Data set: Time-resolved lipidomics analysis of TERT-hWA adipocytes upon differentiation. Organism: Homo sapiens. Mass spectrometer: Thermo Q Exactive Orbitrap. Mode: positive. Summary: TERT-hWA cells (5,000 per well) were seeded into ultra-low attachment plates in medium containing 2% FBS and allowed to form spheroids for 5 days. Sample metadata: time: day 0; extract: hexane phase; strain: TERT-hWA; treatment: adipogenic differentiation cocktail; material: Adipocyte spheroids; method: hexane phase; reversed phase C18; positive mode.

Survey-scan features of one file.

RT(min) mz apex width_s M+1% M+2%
17.07 367.1734 5.5e4 212 - -
17.07 538.1644 4.6e4 91 - -
17.07 341.1944 4.5e4 38 - -
17.07 480.1590 4.3e4 24 - -
17.12 721.5787 8.5e4 13 - -
17.12 693.8373 4.7e4 107 - -
17.16 1054.2984 1.8e5 11 - -
17.16 699.5968 7.9e4 11 - -
17.16 295.9428 4.9e4 54 - -
17.16 330.2641 4.2e4 38 - -
17.21 996.7483 1.7e5 13 80 -
17.21 750.6400 1.3e5 16 47 -
17.21 968.7156 1.2e5 11 - -
17.21 1042.7517 1.1e5 13 104 -
17.21 946.5859 6.4e4 19 - -
17.21 439.8726 5.0e4 97 - -
17.21 271.2272 4.4e4 67 - -
17.21 625.8503 4.4e4 29 - -
17.25 909.6394 1.0e5 11 - -
17.25 304.2123 4.8e4 22 - -
17.25 479.3941 4.5e4 54 - -
17.29 735.6297 1.8e5 11 57 -
17.29 272.2225 5.2e4 407 - -
17.29 845.8000 4.6e4 16 - -
17.29 322.2227 4.1e4 16 - -
17.29 368.2924 3.9e4 43 - -
17.34 773.5840 6.6e4 11 - -
17.39 929.6073 1.3e5 19 - -
17.39 930.6116 1.3e5 27 - -
17.39 924.6515 9.6e4 29 79 -
17.39 350.2178 4.2e4 118 - -
17.43 391.1078 9.2e4 441 - -
17.43 344.0352 3.8e4 13 - -
17.52 571.4367 5.5e4 184 - -
17.52 353.1575 4.3e4 24 - -
17.52 672.5264 4.2e4 29 - -
17.52 381.3413 4.0e4 35 - -
17.57 1003.6593 1.9e5 16 85 -
17.61 988.6877 6.6e4 13 - -
17.61 438.3494 5.7e4 112 - -
17.61 399.2503 5.5e4 340 - -
17.61 672.7784 5.4e4 64 - -
17.61 334.2228 5.2e4 109 - -
17.61 285.1694 4.4e4 27 - -
17.61 538.1650 4.3e4 27 - -
17.61 322.2957 4.1e4 56 - -
17.61 489.8767 4.1e4 27 - -
17.65 427.2462 5.3e4 72 - -
17.65 384.3476 3.7e4 32 - -
17.70 359.2409 1.8e5 719 - -
17.70 885.6741 1.0e5 11 - -
17.70 880.7183 8.0e4 11 - -
17.70 289.1415 4.9e4 104 - -
17.74 468.8905 4.8e4 176 - -
17.74 351.1784 4.1e4 32 - -
17.74 631.8099 4.0e4 21 - -
17.79 283.1756 5.0e4 91 - -
17.79 399.2003 4.6e4 80 - -
17.79 319.2847 4.6e4 137 - -
17.79 407.2798 3.9e4 27 - -
17.79 368.4256 3.8e4 19 - -
17.83 316.2123 5.3e4 206 - -
17.83 431.2385 4.1e4 32 - -
17.88 300.1810 4.7e4 190 - -
17.92 1128.3182 1.5e5 11 109 -
17.92 604.7908 5.6e4 198 - -
18.01 394.3017 8.5e4 452 - -
18.01 304.2124 4.3e4 69 - -
18.01 544.8928 3.7e4 43 - -
18.05 310.2230 4.9e4 294 - -
18.05 409.2723 4.9e4 104 - -
18.05 555.1776 4.8e4 37 - -
18.05 761.8237 4.8e4 27 - -
18.05 601.4724 4.7e4 37 - -
18.05 258.2069 4.6e4 53 - -
18.10 985.7478 9.7e4 11 - -
18.14 322.2230 5.1e4 72 - -
18.14 563.8223 4.7e4 32 - -
18.14 295.9428 4.5e4 56 - -
18.14 252.2174 4.3e4 19 - -
18.14 368.4255 3.9e4 16 - -
18.19 538.1647 4.9e4 16 - -
18.19 276.1810 4.6e4 83 - -
18.19 274.1888 4.1e4 56 - -
18.23 702.5373 5.0e4 217 - -
18.23 421.8890 4.9e4 96 - -
18.23 432.9192 4.0e4 27 - -
18.28 317.1362 6.3e4 425 - -
18.28 448.2916 4.7e4 22 - -
18.28 353.1940 4.4e4 35 - -
18.32 420.2602 5.1e4 104 - -
18.37 441.2109 4.0e4 27 - -
18.41 988.6887 7.0e4 19 - -
18.41 335.1749 6.2e4 356 - -
18.41 288.2255 3.3e4 35 - -
18.46 489.8769 4.4e4 24 - -
18.46 431.2384 4.0e4 24 - -
18.50 346.0321 5.4e4 61 - -
18.50 265.1051 4.7e4 51 - -
18.50 344.0352 4.0e4 48 - -
18.54 1010.7615 6.3e4 16 - -
18.54 455.3141 5.1e4 93 - -
18.54 319.2847 4.6e4 29 - -
18.59 1003.6594 4.4e4 11 - -
18.59 326.2544 4.3e4 43 - -
18.59 672.5267 4.2e4 45 - -
18.59 357.2042 4.0e4 29 - -
18.63 352.9837 6.0e4 353 - -
18.63 351.1784 4.8e4 59 - -
18.63 300.1138 4.2e4 123 - -
18.68 375.2144 5.4e4 160 - -
18.68 556.9445 4.2e4 53 - -
18.68 328.2486 3.9e4 27 - -
18.72 745.6328 6.0e4 11 - -
18.72 301.1634 4.3e4 61 - -
18.77 315.1500 4.5e4 45 - -
18.77 672.7782 4.0e4 19 - -
18.81 276.8788 6.0e4 948 - -
18.81 397.1841 5.8e4 189 - -
18.81 279.1210 5.2e4 61 - -
18.85 285.2428 5.0e4 155 - -
18.85 439.8727 3.7e4 29 - -
18.94 987.6850 1.7e5 16 71 -
18.94 1003.6594 1.1e5 11 - -
18.94 1010.7612 7.7e4 13 - -
18.94 310.2230 5.9e4 195 - -
18.94 355.2818 5.5e4 139 - -
18.94 271.2271 5.2e4 69 - -
18.94 272.2588 4.7e4 104 - -
18.99 385.2356 7.4e4 433 - -
18.99 954.7557 4.9e4 99 - -
18.99 337.1625 4.4e4 40 - -
19.03 402.3584 5.1e4 110 - -
19.03 538.1647 4.4e4 58 - -
19.03 283.9734 3.8e4 32 - -
19.08 990.7550 6.7e4 11 - -
19.08 341.0937 4.0e4 32 - -
19.16 959.7474 1.8e5 13 69 -
19.16 975.7211 1.1e5 13 - -
19.16 1156.8351 9.1e4 13 - -
19.21 625.8502 4.9e4 51 - -
19.21 316.2122 4.8e4 69 - -
19.25 310.9133 6.3e4 650 - -
19.25 845.8006 5.1e4 128 - -
19.25 536.8787 4.5e4 35 - -
19.25 385.2928 4.3e4 21 - -
19.30 1133.7596 1.4e5 13 78 -
19.30 1149.7332 1.4e5 13 74 48
19.30 272.2589 5.7e4 21 - -
19.30 273.1391 4.8e4 104 - -
19.30 309.2838 4.6e4 58 - -
19.34 635.8803 5.4e4 214 - -
19.34 338.2324 5.4e4 37 - -
19.34 274.1887 5.0e4 51 - -
19.34 321.2059 4.7e4 19 - -
19.34 336.2384 4.6e4 40 - -
19.34 585.4778 4.3e4 29 - -
19.34 322.2956 4.3e4 32 - -
19.34 420.2602 4.2e4 21 - -
19.39 955.7578 6.5e4 13 69 -
19.39 293.1364 6.1e4 353 - -
19.39 950.8044 5.8e4 11 - -
19.43 541.4512 5.0e4 377 - -
19.43 295.1899 4.7e4 56 - -
19.43 407.2801 4.1e4 77 - -
19.43 318.2279 4.0e4 32 - -
19.47 1032.7740 6.0e4 380 - -
19.47 402.8250 5.8e4 329 - -
19.47 697.8504 5.1e4 21 - -
19.47 311.2207 4.6e4 144 - -
19.47 252.2174 4.6e4 58 - -
19.47 279.1210 4.4e4 77 - -
19.47 283.1757 4.4e4 16 - -
19.47 631.8099 4.1e4 21 - -
19.52 974.8149 7.6e4 575 - -
19.56 922.7878 6.6e4 19 - -
19.56 330.2643 4.1e4 29 - -
19.61 276.2174 4.9e4 176 - -
19.61 439.8725 4.4e4 24 - -
19.61 298.2459 4.4e4 27 - -
19.61 399.2003 4.2e4 35 - -
19.61 582.8632 3.6e4 13 - -
19.65 705.5838 1.9e5 21 48 -
19.65 903.7416 1.5e5 19 - -
19.65 269.0746 6.3e4 203 - -
19.65 279.1804 4.6e4 141 - -
19.65 693.8371 4.5e4 32 - -
19.65 421.8891 4.3e4 19 - -
19.65 322.2956 4.3e4 40 - -
19.65 258.2069 4.2e4 37 - -
19.65 349.2372 4.0e4 16 - -
19.65 555.1773 3.9e4 32 - -
19.70 898.7883 1.8e5 24 63 -
19.70 838.8395 1.6e5 884 - -
19.70 446.8885 8.6e4 1125 - -
19.70 851.7113 8.6e4 32 66 -
19.70 297.1314 6.9e4 342 - -
19.70 825.6956 6.3e4 32 - -
19.70 919.7160 5.6e4 11 - -
19.70 321.2408 4.5e4 35 - -
